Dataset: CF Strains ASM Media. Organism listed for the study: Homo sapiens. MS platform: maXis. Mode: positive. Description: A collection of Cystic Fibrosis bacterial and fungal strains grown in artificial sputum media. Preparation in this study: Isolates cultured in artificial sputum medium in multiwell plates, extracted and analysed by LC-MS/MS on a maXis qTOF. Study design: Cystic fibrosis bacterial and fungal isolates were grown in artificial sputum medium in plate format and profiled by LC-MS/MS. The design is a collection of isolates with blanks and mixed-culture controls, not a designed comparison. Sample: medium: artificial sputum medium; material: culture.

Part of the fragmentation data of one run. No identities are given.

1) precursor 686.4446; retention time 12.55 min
m/z=97.102; ab=10.7
m/z=117.060; ab=10.1
m/z=164.008; ab=8.9
m/z=167.185; ab=11.2
m/z=195.120; ab=12.2
m/z=203.168; ab=13.4
m/z=217.036; ab=9.3
m/z=218.080; ab=12.8
m/z=261.188; ab=9.9
m/z=267.136; ab=8.7
m/z=271.137; ab=11.6
m/z=282.270; ab=10.3
m/z=302.169; ab=14.5
m/z=317.200; ab=9.1
m/z=327.205; ab=8.5
m/z=356.168; ab=8.5
m/z=415.247; ab=9.7
m/z=447.334; ab=12.0
m/z=473.383; ab=8.7
m/z=475.431; ab=9.1
m/z=481.178; ab=8.7
m/z=526.295; ab=14.3
m/z=535.510; ab=8.7
m/z=549.489; ab=9.1
m/z=552.315; ab=10.3
m/z=560.197; ab=9.1
m/z=560.499; ab=100.0
m/z=561.502; ab=61.8
m/z=586.411; ab=10.5
m/z=613.530; ab=10.1
m/z=618.483; ab=8.5
m/z=619.527; ab=15.5
m/z=641.483; ab=8.5
m/z=683.543; ab=13.6
m/z=683.934; ab=9.3
m/z=684.533; ab=11.4

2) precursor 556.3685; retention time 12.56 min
m/z=87.045; ab=77.8
m/z=133.082; ab=52.2
m/z=211.199; ab=63.3
m/z=243.284; ab=53.3
m/z=268.170; ab=55.6
m/z=283.276; ab=43.3
m/z=298.309; ab=58.9
m/z=301.216; ab=98.9
m/z=302.218; ab=61.1
m/z=318.725; ab=43.3
m/z=339.248; ab=35.5
m/z=341.239; ab=52.2
m/z=342.129; ab=58.9
m/z=353.061; ab=58.9
m/z=379.149; ab=30.0
m/z=426.034; ab=57.8
m/z=467.412; ab=51.1
m/z=480.476; ab=61.1
m/z=488.505; ab=57.8
m/z=490.520; ab=70.0
m/z=503.370; ab=48.9
m/z=509.503; ab=31.1
m/z=513.366; ab=38.9
m/z=522.444; ab=34.4
m/z=540.508; ab=45.6
m/z=553.344; ab=58.9
m/z=553.423; ab=34.4
m/z=554.401; ab=67.8
m/z=554.462; ab=57.8
m/z=554.567; ab=100.0
m/z=554.724; ab=35.5

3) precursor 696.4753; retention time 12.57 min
m/z=87.044; ab=7.2
m/z=165.095; ab=10.6
m/z=191.143; ab=7.3
m/z=203.132; ab=6.8
m/z=212.780; ab=6.2
m/z=286.176; ab=6.0
m/z=311.288; ab=6.8
m/z=314.210; ab=7.3
m/z=341.185; ab=6.0
m/z=358.161; ab=6.9
m/z=413.323; ab=6.1
m/z=417.244; ab=14.6
m/z=429.272; ab=6.1
m/z=434.145; ab=5.1
m/z=436.314; ab=5.1
m/z=437.469; ab=5.7
m/z=453.242; ab=8.0
m/z=487.353; ab=6.1
m/z=503.315; ab=5.7
m/z=528.731; ab=5.6
m/z=533.344; ab=7.2
m/z=537.507; ab=5.4
m/z=560.499; ab=100.0
m/z=560.712; ab=7.2
m/z=561.509; ab=21.5
m/z=561.561; ab=6.4
m/z=562.515; ab=15.9
m/z=564.536; ab=7.3
m/z=566.295; ab=5.8
m/z=575.496; ab=6.4
m/z=582.272; ab=6.5
m/z=597.484; ab=5.4
m/z=638.615; ab=5.3
m/z=692.628; ab=5.7
m/z=693.483; ab=7.2
m/z=694.623; ab=6.0

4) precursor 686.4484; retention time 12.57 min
m/z=97.100; ab=8.1
m/z=121.099; ab=10.8
m/z=124.092; ab=9.2
m/z=144.975; ab=7.4
m/z=157.130; ab=11.3
m/z=259.249; ab=9.9
m/z=276.156; ab=10.4
m/z=286.186; ab=7.9
m/z=288.180; ab=8.6
m/z=300.877; ab=8.3
m/z=302.172; ab=10.6
m/z=303.185; ab=8.8
m/z=313.151; ab=9.5
m/z=317.230; ab=8.6
m/z=357.199; ab=9.4
m/z=385.046; ab=8.6
m/z=415.472; ab=10.1
m/z=449.378; ab=9.7
m/z=464.256; ab=8.5
m/z=480.470; ab=8.5
m/z=509.439; ab=8.3
m/z=513.322; ab=8.6
m/z=542.472; ab=9.7
m/z=560.505; ab=100.0
m/z=560.589; ab=9.9
m/z=561.503; ab=23.6
m/z=561.616; ab=8.1
m/z=562.508; ab=16.6
m/z=645.566; ab=9.5
m/z=647.497; ab=7.6
m/z=651.423; ab=10.1
m/z=666.493; ab=8.8
m/z=676.479; ab=10.1
m/z=682.565; ab=11.7
m/z=684.661; ab=17.8
m/z=686.441; ab=11.3

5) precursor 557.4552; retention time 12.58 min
m/z=89.062; ab=35.5
m/z=157.125; ab=24.8
m/z=189.011; ab=36.5
m/z=191.107; ab=30.4
m/z=216.938; ab=23.8
m/z=221.245; ab=23.8
m/z=233.109; ab=23.8
m/z=253.169; ab=28.5
m/z=279.237; ab=24.8
m/z=283.177; ab=24.3
m/z=284.269; ab=34.6
m/z=286.186; ab=27.6
m/z=289.180; ab=23.8
m/z=298.214; ab=23.8
m/z=301.213; ab=100.0
m/z=302.220; ab=27.1
m/z=313.295; ab=22.9
m/z=314.207; ab=18.7
m/z=315.152; ab=21.0
m/z=323.814; ab=22.0
m/z=324.115; ab=20.1
m/z=328.867; ab=26.6
m/z=354.716; ab=19.2
m/z=381.865; ab=23.4
m/z=478.898; ab=28.5
m/z=488.675; ab=26.2
m/z=500.207; ab=26.6
m/z=519.266; ab=22.9
m/z=549.006; ab=25.7
m/z=554.570; ab=40.2
m/z=554.607; ab=27.6
m/z=555.425; ab=26.6
m/z=555.457; ab=22.4
m/z=555.568; ab=24.8
m/z=557.452; ab=31.8

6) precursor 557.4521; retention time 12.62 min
m/z=87.046; ab=10.0
m/z=89.062; ab=11.6
m/z=133.089; ab=8.3
m/z=149.133; ab=5.4
m/z=161.017; ab=6.6
m/z=178.128; ab=6.7
m/z=220.114; ab=11.7
m/z=266.285; ab=8.9
m/z=270.225; ab=6.4
m/z=270.274; ab=9.7
m/z=286.175; ab=5.0
m/z=288.196; ab=7.0
m/z=301.212; ab=100.0
m/z=302.220; ab=9.7
m/z=303.223; ab=8.1
m/z=346.962; ab=8.1
m/z=357.066; ab=6.2
m/z=366.351; ab=5.8
m/z=389.017; ab=8.0
m/z=437.239; ab=6.4
m/z=457.269; ab=4.7
m/z=461.351; ab=6.6
m/z=477.414; ab=7.2
m/z=519.536; ab=5.0
m/z=530.504; ab=6.8
m/z=540.611; ab=7.1
m/z=553.489; ab=7.5
m/z=553.845; ab=7.9
m/z=554.242; ab=7.2
m/z=554.355; ab=5.5
m/z=554.584; ab=7.8
m/z=554.846; ab=5.5
m/z=555.488; ab=5.5
m/z=557.449; ab=9.2

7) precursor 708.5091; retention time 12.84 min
m/z=137.058; ab=9.4
m/z=178.021; ab=10.2
m/z=185.076; ab=10.9
m/z=197.066; ab=8.9
m/z=240.241; ab=11.4
m/z=247.250; ab=11.4
m/z=260.161; ab=8.9
m/z=369.255; ab=8.3
m/z=429.281; ab=8.5
m/z=437.355; ab=9.1
m/z=439.198; ab=21.4
m/z=445.852; ab=13.8
m/z=460.412; ab=9.3
m/z=495.344; ab=9.3
m/z=496.267; ab=17.8
m/z=507.137; ab=9.3
m/z=510.810; ab=9.3
m/z=531.296; ab=8.7
m/z=551.329; ab=75.3
m/z=551.774; ab=10.5
m/z=552.324; ab=29.8
m/z=561.519; ab=9.6
m/z=563.503; ab=8.3
m/z=565.502; ab=8.7
m/z=570.439; ab=9.6
m/z=607.388; ab=100.0
m/z=608.391; ab=74.2
m/z=608.503; ab=9.3
m/z=639.488; ab=22.3
m/z=640.496; ab=14.2
m/z=663.452; ab=56.1
m/z=664.447; ab=33.9
m/z=705.438; ab=23.0
m/z=705.501; ab=9.8
m/z=706.447; ab=14.0
m/z=708.514; ab=13.6

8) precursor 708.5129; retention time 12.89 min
m/z=271.184; ab=6.0
m/z=297.285; ab=6.8
m/z=299.056; ab=6.5
m/z=325.186; ab=5.5
m/z=327.815; ab=5.9
m/z=369.257; ab=5.3
m/z=410.821; ab=8.1
m/z=413.206; ab=6.4
m/z=416.125; ab=5.9
m/z=427.211; ab=5.8
m/z=439.195; ab=6.6
m/z=439.276; ab=5.5
m/z=448.321; ab=6.3
m/z=486.941; ab=6.3
m/z=495.266; ab=57.9
m/z=496.160; ab=6.7
m/z=496.265; ab=29.7
m/z=497.268; ab=7.6
m/z=537.392; ab=6.3
m/z=551.331; ab=100.0
m/z=552.333; ab=34.2
m/z=552.533; ab=6.6
m/z=553.330; ab=7.5
m/z=607.391; ab=95.5
m/z=607.510; ab=6.4
m/z=608.395; ab=37.8
m/z=609.395; ab=17.2
m/z=609.444; ab=11.3
m/z=639.482; ab=6.8
m/z=641.019; ab=5.8
m/z=663.455; ab=86.9
m/z=664.454; ab=37.5
m/z=664.558; ab=6.2
m/z=664.722; ab=6.2
m/z=665.458; ab=17.1
m/z=684.512; ab=6.0

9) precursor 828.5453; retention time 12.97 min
m/z=83.064; ab=12.9
m/z=115.077; ab=9.7
m/z=124.088; ab=15.2
m/z=133.076; ab=7.8
m/z=134.100; ab=7.6
m/z=148.092; ab=10.9
m/z=152.104; ab=9.1
m/z=158.138; ab=7.4
m/z=162.061; ab=8.6
m/z=164.084; ab=6.9
m/z=164.104; ab=9.5
m/z=164.926; ab=7.4
m/z=165.114; ab=52.1
m/z=166.061; ab=9.0
m/z=166.096; ab=100.0
m/z=166.159; ab=12.2
m/z=167.091; ab=9.0
m/z=167.124; ab=12.1
m/z=168.114; ab=8.3
m/z=170.099; ab=9.5
m/z=171.154; ab=9.1
m/z=175.032; ab=6.9
m/z=230.132; ab=7.8
m/z=365.116; ab=12.8
m/z=442.250; ab=10.7
m/z=537.437; ab=12.8
m/z=618.604; ab=8.1
m/z=629.568; ab=8.4
m/z=685.433; ab=14.0
m/z=686.514; ab=7.1
m/z=687.457; ab=7.9
m/z=696.021; ab=7.4
m/z=764.927; ab=7.6
m/z=807.733; ab=8.1
m/z=825.552; ab=7.8
m/z=826.547; ab=7.2

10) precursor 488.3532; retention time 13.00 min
m/z=62.896; ab=13.6
m/z=95.085; ab=9.9
m/z=107.096; ab=11.3
m/z=119.086; ab=8.2
m/z=136.120; ab=9.9
m/z=148.072; ab=10.3
m/z=157.104; ab=8.0
m/z=160.051; ab=8.2
m/z=172.104; ab=9.6
m/z=174.055; ab=13.8
m/z=176.068; ab=23.1
m/z=198.123; ab=9.0
m/z=198.912; ab=8.8
m/z=202.085; ab=10.3
m/z=216.104; ab=10.1
m/z=227.759; ab=11.7
m/z=228.095; ab=9.0
m/z=241.110; ab=12.2
m/z=242.116; ab=9.0
m/z=243.117; ab=8.2
m/z=247.095; ab=12.4
m/z=255.124; ab=8.2
m/z=261.173; ab=10.7
m/z=281.150; ab=9.6
m/z=286.216; ab=7.6
m/z=289.135; ab=9.9
m/z=295.805; ab=8.6
m/z=348.268; ab=9.9
m/z=358.401; ab=11.7
m/z=399.811; ab=10.1
m/z=426.976; ab=12.0
m/z=440.217; ab=12.4
m/z=444.272; ab=9.0
m/z=485.386; ab=10.1
m/z=486.493; ab=12.2
m/z=488.351; ab=100.0

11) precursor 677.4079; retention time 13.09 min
m/z=97.110; ab=2.5
m/z=196.974; ab=2.6
m/z=198.089; ab=2.5
m/z=225.891; ab=2.5
m/z=251.041; ab=2.5
m/z=291.317; ab=3.8
m/z=305.102; ab=2.5
m/z=331.992; ab=4.0
m/z=383.139; ab=4.3
m/z=385.783; ab=3.1
m/z=436.833; ab=2.6
m/z=439.206; ab=11.0
m/z=443.803; ab=2.7
m/z=446.282; ab=3.1
m/z=467.779; ab=2.7
m/z=495.169; ab=2.5
m/z=495.267; ab=100.0
m/z=495.584; ab=2.9
m/z=496.275; ab=11.2
m/z=501.194; ab=2.7
m/z=517.067; ab=2.9
m/z=551.329; ab=85.4
m/z=552.332; ab=22.8
m/z=553.351; ab=3.3
m/z=586.529; ab=2.7
m/z=607.271; ab=2.9
m/z=607.392; ab=88.8
m/z=608.394; ab=24.4
m/z=615.010; ab=2.9
m/z=620.544; ab=2.5
m/z=662.310; ab=2.7
m/z=663.454; ab=54.5
m/z=664.453; ab=15.2
m/z=673.633; ab=2.5
m/z=675.760; ab=2.7
m/z=677.408; ab=10.9

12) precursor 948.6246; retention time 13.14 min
m/z=48.923; ab=3.6
m/z=131.035; ab=4.0
m/z=144.984; ab=4.6
m/z=160.891; ab=3.6
m/z=161.957; ab=3.8
m/z=175.063; ab=4.8
m/z=183.880; ab=4.9
m/z=216.922; ab=10.2
m/z=218.912; ab=3.2
m/z=219.922; ab=5.3
m/z=226.949; ab=3.2
m/z=283.146; ab=4.4
m/z=283.835; ab=5.1
m/z=284.162; ab=6.0
m/z=285.133; ab=3.7
m/z=285.166; ab=4.5
m/z=286.179; ab=72.7
m/z=286.242; ab=4.0
m/z=286.311; ab=3.9
m/z=287.183; ab=26.5
m/z=288.155; ab=3.4
m/z=288.195; ab=100.0
m/z=288.310; ab=3.3
m/z=289.203; ab=15.1
m/z=326.846; ab=3.7
m/z=551.718; ab=4.3
m/z=614.826; ab=3.8
m/z=663.438; ab=3.4
m/z=725.552; ab=4.9
m/z=737.261; ab=4.3
m/z=747.068; ab=3.3
m/z=748.469; ab=4.2
m/z=777.555; ab=4.6
m/z=812.562; ab=4.9
m/z=855.564; ab=3.8
m/z=914.413; ab=4.5

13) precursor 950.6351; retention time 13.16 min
m/z=90.980; ab=7.0
m/z=158.965; ab=4.1
m/z=209.224; ab=3.2
m/z=216.112; ab=3.7
m/z=283.751; ab=3.7
m/z=285.210; ab=3.1
m/z=286.129; ab=5.7
m/z=286.177; ab=100.0
m/z=286.985; ab=3.9
m/z=287.184; ab=23.5
m/z=288.026; ab=3.0
m/z=288.151; ab=3.4
m/z=288.194; ab=88.0
m/z=289.198; ab=23.5
m/z=290.182; ab=3.0
m/z=290.206; ab=8.4
m/z=291.084; ab=3.5
m/z=370.019; ab=4.4
m/z=387.195; ab=3.4
m/z=476.840; ab=3.1
m/z=549.385; ab=2.9
m/z=611.261; ab=3.0
m/z=672.613; ab=3.2
m/z=673.000; ab=4.0
m/z=688.643; ab=3.7
m/z=749.493; ab=3.2
m/z=763.011; ab=3.5
m/z=782.017; ab=4.5
m/z=782.601; ab=4.1
m/z=786.493; ab=3.2
m/z=809.580; ab=3.0
m/z=810.851; ab=3.0
m/z=819.625; ab=3.6
m/z=880.399; ab=3.4
m/z=891.624; ab=3.5
m/z=905.705; ab=3.2

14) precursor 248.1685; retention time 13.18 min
m/z=61.034; ab=8.6
m/z=83.060; ab=11.6
m/z=104.077; ab=7.3
m/z=107.060; ab=26.8
m/z=118.088; ab=10.7
m/z=124.088; ab=100.0
m/z=125.084; ab=13.5
m/z=125.110; ab=14.2
m/z=126.972; ab=5.4
m/z=130.061; ab=12.0
m/z=135.069; ab=14.6
m/z=146.063; ab=13.3
m/z=147.066; ab=10.3
m/z=148.086; ab=22.5
m/z=165.109; ab=7.5
m/z=166.122; ab=10.7
m/z=175.064; ab=25.5
m/z=176.067; ab=9.4
m/z=189.111; ab=10.5
m/z=191.071; ab=13.7
m/z=197.105; ab=7.5
m/z=201.113; ab=7.5
m/z=229.074; ab=7.7
m/z=246.147; ab=10.5

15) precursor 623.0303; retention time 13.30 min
m/z=97.102; ab=13.9
m/z=144.950; ab=13.0
m/z=152.062; ab=17.1
m/z=183.955; ab=14.2
m/z=191.962; ab=12.8
m/z=198.038; ab=14.8
m/z=219.883; ab=12.6
m/z=248.991; ab=12.3
m/z=264.262; ab=12.1
m/z=266.908; ab=12.3
m/z=291.930; ab=14.2
m/z=325.812; ab=12.3
m/z=330.966; ab=22.6
m/z=331.952; ab=17.6
m/z=348.694; ab=13.9
m/z=351.311; ab=16.2
m/z=351.961; ab=12.3
m/z=352.941; ab=13.0
m/z=353.953; ab=14.8
m/z=393.964; ab=14.2
m/z=413.969; ab=20.3
m/z=414.990; ab=16.2
m/z=415.968; ab=21.0
m/z=430.127; ab=13.0
m/z=455.982; ab=21.0
m/z=475.990; ab=33.6
m/z=477.988; ab=41.8
m/z=479.975; ab=12.8
m/z=540.004; ab=100.0
m/z=541.014; ab=16.2
m/z=558.016; ab=22.8
m/z=559.021; ab=17.3
m/z=571.023; ab=13.2
m/z=573.967; ab=17.6
m/z=621.409; ab=12.3
m/z=623.029; ab=78.1

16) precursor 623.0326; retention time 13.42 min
m/z=101.101; ab=8.4
m/z=232.933; ab=9.0
m/z=267.953; ab=8.8
m/z=287.950; ab=8.3
m/z=289.947; ab=8.2
m/z=290.929; ab=8.4
m/z=329.957; ab=11.5
m/z=331.949; ab=14.0
m/z=331.981; ab=9.0
m/z=332.992; ab=8.2
m/z=353.952; ab=14.0
m/z=373.964; ab=13.2
m/z=393.969; ab=24.7
m/z=413.973; ab=10.8
m/z=415.973; ab=23.0
m/z=416.954; ab=11.9
m/z=417.987; ab=8.4
m/z=434.256; ab=8.6
m/z=436.990; ab=8.4
m/z=455.991; ab=18.9
m/z=475.993; ab=14.1
m/z=477.992; ab=83.9
m/z=479.002; ab=8.3
m/z=481.851; ab=8.7
m/z=494.000; ab=12.0
m/z=512.970; ab=9.9
m/z=537.915; ab=8.3
m/z=540.009; ab=93.7
m/z=540.078; ab=10.2
m/z=541.004; ab=21.2
m/z=541.652; ab=10.4
m/z=544.375; ab=8.2
m/z=558.023; ab=14.2
m/z=559.016; ab=10.8
m/z=621.298; ab=10.3
m/z=623.032; ab=100.0

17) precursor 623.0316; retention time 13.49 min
m/z=125.990; ab=10.2
m/z=168.972; ab=7.4
m/z=208.963; ab=11.2
m/z=229.993; ab=6.8
m/z=269.933; ab=7.2
m/z=289.940; ab=8.8
m/z=290.927; ab=7.7
m/z=306.101; ab=7.3
m/z=311.949; ab=8.2
m/z=331.950; ab=13.1
m/z=332.020; ab=6.8
m/z=333.945; ab=8.7
m/z=351.964; ab=7.4
m/z=353.954; ab=8.4
m/z=371.965; ab=7.9
m/z=373.971; ab=8.1
m/z=393.969; ab=16.5
m/z=395.970; ab=7.2
m/z=398.214; ab=7.7
m/z=404.722; ab=6.8
m/z=412.028; ab=9.1
m/z=413.975; ab=18.1
m/z=415.971; ab=18.9
m/z=435.979; ab=8.8
m/z=455.990; ab=10.1
m/z=475.993; ab=21.5
m/z=477.990; ab=57.1
m/z=478.969; ab=8.3
m/z=496.004; ab=6.7
m/z=505.121; ab=6.7
m/z=540.005; ab=100.0
m/z=540.086; ab=6.9
m/z=541.008; ab=20.7
m/z=542.022; ab=7.3
m/z=558.020; ab=22.6
m/z=623.028; ab=94.5

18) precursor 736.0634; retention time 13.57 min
m/z=115.038; ab=24.2
m/z=184.078; ab=12.0
m/z=232.936; ab=12.2
m/z=244.974; ab=9.8
m/z=259.047; ab=8.7
m/z=259.860; ab=10.6
m/z=299.103; ab=10.2
m/z=327.202; ab=8.1
m/z=360.047; ab=14.6
m/z=389.229; ab=7.9
m/z=394.862; ab=13.8
m/z=398.762; ab=14.0
m/z=433.945; ab=8.7
m/z=453.939; ab=8.9
m/z=458.857; ab=11.4
m/z=469.293; ab=10.4
m/z=488.484; ab=11.2
m/z=490.855; ab=13.0
m/z=520.784; ab=13.2
m/z=546.864; ab=14.2
m/z=548.288; ab=8.7
m/z=560.395; ab=11.0
m/z=574.282; ab=8.5
m/z=579.357; ab=11.4
m/z=584.205; ab=14.0
m/z=584.296; ab=11.8
m/z=591.366; ab=13.0
m/z=594.823; ab=9.8
m/z=597.021; ab=8.7
m/z=622.035; ab=9.1
m/z=624.014; ab=8.9
m/z=643.460; ab=9.6
m/z=644.014; ab=100.0
m/z=644.080; ab=11.4
m/z=646.018; ab=8.1
m/z=681.907; ab=8.9

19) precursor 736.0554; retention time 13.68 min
m/z=115.037; ab=23.3
m/z=116.036; ab=6.5
m/z=124.119; ab=5.9
m/z=131.003; ab=14.3
m/z=161.866; ab=11.6
m/z=184.069; ab=10.0
m/z=184.944; ab=6.8
m/z=284.878; ab=7.1
m/z=341.894; ab=8.5
m/z=370.943; ab=6.3
m/z=387.271; ab=9.1
m/z=429.147; ab=7.6
m/z=451.106; ab=8.3
m/z=451.343; ab=11.4
m/z=519.804; ab=7.7
m/z=523.850; ab=9.9
m/z=531.247; ab=11.1
m/z=543.828; ab=5.9
m/z=555.709; ab=8.5
m/z=557.881; ab=7.7
m/z=578.807; ab=5.9
m/z=584.825; ab=6.8
m/z=589.087; ab=6.8
m/z=596.050; ab=8.8
m/z=598.800; ab=8.6
m/z=604.818; ab=5.4
m/z=608.794; ab=5.9
m/z=609.829; ab=6.0
m/z=622.029; ab=6.8
m/z=633.660; ab=8.0
m/z=641.701; ab=12.0
m/z=644.010; ab=100.0
m/z=645.015; ab=7.2
m/z=651.817; ab=8.3
m/z=671.332; ab=10.5
m/z=714.002; ab=5.7

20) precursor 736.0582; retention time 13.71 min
m/z=115.040; ab=9.3
m/z=131.001; ab=7.7
m/z=149.011; ab=7.9
m/z=205.093; ab=7.9
m/z=226.988; ab=8.7
m/z=240.117; ab=8.2
m/z=276.083; ab=8.7
m/z=294.852; ab=7.6
m/z=342.136; ab=10.3
m/z=378.005; ab=7.4
m/z=429.818; ab=7.7
m/z=460.852; ab=8.2
m/z=485.856; ab=9.1
m/z=493.351; ab=8.4
m/z=497.976; ab=8.7
m/z=518.020; ab=7.4
m/z=524.833; ab=11.0
m/z=534.782; ab=9.1
m/z=542.461; ab=11.8
m/z=542.869; ab=8.7
m/z=547.747; ab=10.8
m/z=555.015; ab=10.1
m/z=573.529; ab=10.6
m/z=583.921; ab=9.1
m/z=587.250; ab=9.9
m/z=588.799; ab=11.7
m/z=596.253; ab=7.9
m/z=610.841; ab=8.2
m/z=623.800; ab=10.3
m/z=629.233; ab=8.7
m/z=639.844; ab=7.6
m/z=644.010; ab=100.0
m/z=644.092; ab=7.4
m/z=645.016; ab=26.4
m/z=646.008; ab=8.6
m/z=646.382; ab=7.7
